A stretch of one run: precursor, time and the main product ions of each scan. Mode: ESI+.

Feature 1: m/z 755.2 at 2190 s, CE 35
391.2   20
495.2   33
513.1   93
531.0   181
549.0   115
555.1   85
579.0   20
597.2   108
615.2   26
683.2   48
701.0   190
711.4   40
719.1   999
737.0   959

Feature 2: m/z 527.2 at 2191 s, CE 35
441.4   34
465.4   90
483.3   412
509.3   999

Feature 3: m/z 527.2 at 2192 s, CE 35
441.3   40
465.4   90
483.3   419
509.3   999

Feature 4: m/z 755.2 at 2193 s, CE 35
349.2   23
391.2   23
489.2   24
513.1   76
531.1   180
549.1   120
555.2   82
567.3   25
579.1   37
597.1   99
614.9   25
625.4   20
683.0   62
701.1   186
711.4   95
719.0   999
736.4   102
737.0   912

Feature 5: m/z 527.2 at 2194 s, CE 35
441.4   37
465.3   84
483.3   392
509.3   999

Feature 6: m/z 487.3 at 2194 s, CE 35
203.2   74
205.2   54
221.2   58
227.1   28
239.2   43
251.2   50
275.0   43
277.1   28
283.2   116
300.2   44
317.0   475
319.3   57
325.2   926
335.3   27
347.1   28
352.8   27
354.0   31
367.2   36
375.2   30
397.3   95
401.2   41
411.5   38
415.2   32
425.3   51
427.3   90
429.2   34
431.0   42
432.7   30
441.2   73
443.3   999
445.3   74
451.2   135
455.4   53
469.2   480
471.6   31
478.5   58

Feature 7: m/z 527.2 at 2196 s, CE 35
441.3   40
465.4   87
483.3   396
509.2   999

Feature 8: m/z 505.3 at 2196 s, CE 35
212.9   39
255.1   370
256.1   374
257.2   999
269.3   56
297.2   39
299.1   77
301.2   40
325.3   105
343.0   92
352.2   56
353.3   46
365.2   41
366.4   37
385.0   43
389.1   46
395.5   49
401.1   105
414.5   38
417.2   150
417.9   67
419.1   671
427.6   35
434.2   48
443.4   50
445.0   102
449.0   188
459.1   65
461.2   590
463.5   62
468.8   36
475.3   57
477.4   66
487.2   560
488.3   72
489.0   49

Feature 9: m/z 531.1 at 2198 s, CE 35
283.1   999

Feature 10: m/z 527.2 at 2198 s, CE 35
279.3   23
441.3   50
465.3   123
483.3   525
509.3   999

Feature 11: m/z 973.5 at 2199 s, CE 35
489.0   47
503.1   129
505.2   46
573.3   56
640.8   80
645.1   55
647.3   76
649.2   46
681.5   55
712.5   44
725.2   77
729.4   45
745.5   101
747.5   74
749.5   44
767.4   73
779.3   173
793.5   123
799.3   53
810.6   179
811.4   370
812.3   50
826.7   77
839.3   67
842.7   147
843.4   89
887.4   99
911.7   91
923.5   59
928.6   61
929.3   999
937.2   64
940.3   170
941.3   410
954.7   340
955.5   386

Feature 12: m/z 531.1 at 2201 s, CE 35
283.1   999

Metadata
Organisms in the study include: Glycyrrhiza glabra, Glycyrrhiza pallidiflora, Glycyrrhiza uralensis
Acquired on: LTQ-FT (Thermo Fisher Scientific)
Run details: isolate: KDRI2022_SE34_GG0001; tissue: leaf; organism: Glycyrrhiza glabra
Project: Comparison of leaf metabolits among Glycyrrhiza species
